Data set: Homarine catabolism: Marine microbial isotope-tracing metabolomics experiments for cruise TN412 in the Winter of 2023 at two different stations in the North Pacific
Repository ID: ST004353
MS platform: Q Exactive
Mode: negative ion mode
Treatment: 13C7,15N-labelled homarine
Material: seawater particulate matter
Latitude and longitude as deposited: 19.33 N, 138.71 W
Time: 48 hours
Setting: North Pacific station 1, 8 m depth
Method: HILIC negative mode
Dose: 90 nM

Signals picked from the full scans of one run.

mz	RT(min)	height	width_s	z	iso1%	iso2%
160.051	20.43	3.8e4	11	-	-	-
203.929	20.43	2.4e4	9	-	-	-
122.035	20.45	8.1e4	9	-	-	-
159.067	20.45	4.9e4	24	-	-	-
135.056	20.45	2.9e4	6	-	-	-
68.013	20.46	2.0e5	9	-	-	-
82.029	20.46	1.4e5	10	-	-	-
138.066	20.46	4.1e4	26	-	-	-
149.046	20.46	3.9e4	14	-	-	-
113.035	20.46	3.7e4	15	-	-	-
189.078	20.46	3.7e4	11	-	-	-
226.895	20.46	2.6e4	17	-	-	-
116.024	20.46	2.4e4	8	-	-	-
139.937	20.48	2.8e4	15	-	-	-
166.957	20.48	2.5e4	21	-	-	-
192.963	20.49	3.0e4	46	-	-	-
182.955	20.51	1.9e4	11	-	-	-
199.170	20.53	3.9e4	25	-	-	-
107.049	20.53	2.9e4	17	-	-	-
157.011	20.56	4.1e4	14	-	-	-
212.950	20.56	3.4e4	13	-	-	-
61.017	20.57	1.3e5	5	-	-	-
237.124	20.57	3.1e4	8	-	-	-
149.962	20.57	2.5e4	15	-	-	-
96.976	20.57	2.3e4	5	-	-	-
148.112	20.59	3.8e4	32	-	-	-
239.949	20.60	2.7e4	13	-	-	-
61.027	20.62	6.5e4	18	-	-	-
322.919	20.64	2.7e4	9	-	-	-
280.906	20.65	5.8e4	20	-	-	-
211.278	20.68	3.1e4	31	-	-	-
256.236	20.70	4.0e4	9	-	-	-
176.932	20.70	3.7e4	22	-	-	-
283.629	20.70	3.6e4	31	-	-	-
113.035	20.72	4.9e4	6	-	-	-
157.011	20.72	3.5e4	47	-	-	-
68.013	20.73	2.7e5	5	-	-	-
145.051	20.73	2.3e5	4	-	-	-
136.051	20.73	2.2e5	5	-	-	-
92.024	20.73	2.1e5	5	-	-	-
120.056	20.73	2.1e5	4	-	-	-
105.045	20.73	2.1e5	4	-	-	-
148.051	20.73	2.0e5	6	-	-	-
65.013	20.73	1.9e5	5	-	-	-
163.062	20.73	1.7e5	5	-	-	-
122.035	20.73	1.7e5	6	-	-	-
134.035	20.73	1.6e5	4	-	-	-
82.029	20.73	1.4e5	7	-	-	-
118.040	20.73	1.4e5	4	-	-	-
107.024	20.73	1.4e5	6	-	-	-
95.024	20.73	1.3e5	4	-	-	-
130.040	20.73	1.3e5	4	-	-	-
133.051	20.73	1.3e5	4	-	-	-
121.051	20.73	1.3e5	4	-	-	-
150.066	20.73	1.3e5	4	-	-	-
123.055	20.73	1.2e5	6	-	-	-
157.051	20.73	1.2e5	3	-	-	-
65.997	20.73	1.1e5	4	-	-	-
82.040	20.73	1.1e5	6	-	-	-
81.045	20.73	1.1e5	4	-	-	-
162.067	20.73	9.5e4	6	-	-	-
93.008	20.73	9.5e4	6	-	-	-
124.051	20.73	9.3e4	3	-	-	-
110.035	20.73	9.0e4	6	-	-	-
86.024	20.73	8.9e4	16	-	-	-
90.009	20.73	8.8e4	4	-	-	-
66.008	20.73	8.5e4	6	-	-	-
159.067	20.73	8.4e4	5	-	-	-
144.056	20.73	7.7e4	3	-	-	-
171.067	20.73	7.1e4	6	-	-	-
210.059	20.73	6.3e4	7	-	-	-
109.941	20.73	5.9e4	64	-	-	-
111.019	20.73	5.3e4	9	-	-	-
146.072	20.73	5.2e4	8	-	-	-
160.051	20.73	5.0e4	3	-	-	-
173.977	20.73	4.8e4	71	-	-	-
84.008	20.73	4.8e4	157	-	-	-
99.019	20.73	4.7e4	10	-	-	-
84.019	20.73	4.6e4	8	-	-	-
94.029	20.73	4.5e4	6	-	-	-
96.008	20.73	4.5e4	4	-	-	-
169.098	20.73	4.2e4	37	-	-	-
114.019	20.73	3.4e4	15	-	-	-
87.019	20.73	2.6e4	21	-	-	-
156.908	20.73	2.3e4	9	-	-	-
120.971	20.75	9.4e4	95	-	-	-
97.040	20.75	8.0e4	6	-	-	-
174.965	20.75	3.4e4	17	-	-	-
192.976	20.75	3.3e4	8	-	-	-
181.958	20.75	2.9e4	8	-	-	-
102.055	20.76	4.4e4	114	-	-	-
150.959	20.76	3.0e4	33	-	-	-
203.929	20.81	3.5e4	14	-	-	-
123.865	20.81	2.3e4	9	-	-	-
61.004	20.83	4.8e4	13	-	-	-
98.966	20.84	3.5e4	68	-	-	-
91.029	20.87	1.6e5	7	-	-	-
107.035	20.87	1.6e5	8	-	-	-
132.056	20.87	9.6e4	10	-	-	-
186.933	20.87	6.2e4	43	-	-	-
93.008	20.87	4.0e4	22	-	-	-
111.936	20.87	2.8e4	15	-	-	-
222.915	20.90	4.7e4	48	-	-	-
256.237	20.90	2.7e4	9	-	-	-
134.985	20.90	2.4e4	16	-	-	-
166.957	20.90	1.9e4	7	-	-	-
61.009	20.92	4.1e4	24	-	-	-
142.962	20.92	3.5e4	17	-	-	-
226.894	20.92	2.7e4	15	-	-	-
61.027	20.94	6.3e4	12	-	-	-
107.049	20.94	3.2e4	25	-	-	-
61.001	20.95	1.9e5	8	-	-	-
162.959	20.95	3.4e4	15	-	-	-
250.948	20.97	3.4e4	37	-	-	-
111.055	20.97	2.7e4	7	-	-	-
203.929	20.97	2.3e4	10	-	-	-
199.170	20.98	3.4e4	19	-	-	-
99.044	20.98	2.3e4	10	-	-	-
135.970	20.98	2.2e4	9	-	-	-
141.966	21.00	2.2e4	13	-	-	-
61.017	21.01	1.2e5	5	-	-	-
264.928	21.03	3.0e4	7	-	-	-
174.965	21.03	2.8e4	10	-	-	-
71.013	21.05	3.2e4	21	-	-	-
158.016	21.06	2.1e4	10	-	-	-
212.876	21.09	3.7e4	58	-	-	-
194.930	21.09	2.4e4	10	-	-	-
61.017	21.11	1.8e5	9	-	-	-
61.004	21.11	4.7e4	9	-	-	-
120.056	21.11	3.4e4	9	-	-	-
150.067	21.11	2.7e4	5	-	-	-
111.055	21.11	2.3e4	9	-	-	-
96.959	21.12	3.0e5	21	-	-	-
109.040	21.12	1.5e5	18	-	-	-
99.925	21.12	4.1e4	59	-	-	-
211.278	21.12	3.7e4	44	-	-	-
61.001	21.14	2.1e5	4	-	-	-
283.629	21.14	3.7e4	14	-	-	-
105.045	21.14	3.6e4	11	-	-	-
121.051	21.14	3.5e4	15	-	-	-
163.062	21.14	2.8e4	18	-	-	-
226.891	21.14	2.7e4	16	-	-	-
141.001	21.16	8.2e4	71	-	-	-
256.236	21.16	2.9e4	15	-	-	-
123.906	21.16	2.4e4	8	-	-	-
120.971	21.17	8.9e4	26	-	-	-
215.010	21.17	3.1e4	17	-	-	-
124.051	21.19	2.4e4	8	-	-	-
148.051	21.20	4.2e4	20	-	-	-
134.035	21.22	4.5e4	18	-	-	-
176.932	21.22	3.4e4	20	-	-	-
118.040	21.22	3.1e4	8	-	-	-
337.906	21.22	2.9e4	51	-	-	-
90.009	21.22	2.4e4	14	-	-	-
280.906	21.25	7.0e4	5	-	-	-
143.071	21.25	3.5e4	8	-	-	-
71.013	21.27	3.4e4	34	-	-	-
136.051	21.28	4.8e4	30	-	-	-
82.040	21.28	4.3e4	14	-	-	-
210.974	21.28	2.1e4	7	-	-	-
214.082	21.30	1.1e5	11	-	-	-
122.035	21.30	3.3e4	18	-	-	-
133.032	21.30	2.4e4	12	-	-	-
61.001	21.31	3.0e5	4	-	-	-
228.070	21.31	3.1e4	8	-	-	-
272.924	21.31	2.9e4	6	-	-	-
61.004	21.33	4.6e4	10	-	-	-
103.998	21.33	2.7e4	19	-	-	-
136.948	21.33	2.5e4	41	-	-	-
118.926	21.33	2.3e4	8	-	-	-
114.985	21.33	2.2e4	6	-	-	-
120.056	21.34	3.7e4	5	-	-	-
178.967	21.34	2.6e4	8	-	-	-
95.979	21.36	3.6e4	9	-	-	-
137.940	21.39	2.2e5	109	-	-	-
184.938	21.39	1.3e5	163	-	-	-
139.937	21.41	5.3e4	64	-	-	-
192.963	21.41	3.6e4	51	-	-	-
164.983	21.41	3.2e4	38	-	-	-
134.960	21.41	2.6e4	30	-	-	-
78.918	21.42	3.3e4	13	-	-	-
154.971	21.42	2.6e4	20	-	-	-
145.051	21.45	3.6e4	9	-	-	-
143.071	21.45	2.9e4	8	-	-	-
83.024	21.47	2.6e5	5	-	-	-
109.040	21.47	1.8e5	5	-	-	-
91.029	21.47	1.3e5	6	-	-	-
68.013	21.47	1.1e5	7	-	-	-
92.024	21.47	7.9e4	11	-	-	-
61.027	21.47	6.2e4	41	-	-	-
81.045	21.47	4.1e4	36	-	-	-
118.040	21.47	3.6e4	7	-	-	-
122.034	21.47	3.2e4	9	-	-	-
107.024	21.47	3.2e4	9	-	-	-
107.035	21.49	1.0e5	9	-	-	-
61.005	21.49	4.6e4	12	-	-	-
80.916	21.49	4.2e4	10	-	-	-
162.959	21.49	3.4e4	18	-	-	-
82.040	21.49	3.2e4	17	-	-	-
215.010	21.50	3.2e4	10	-	-	-
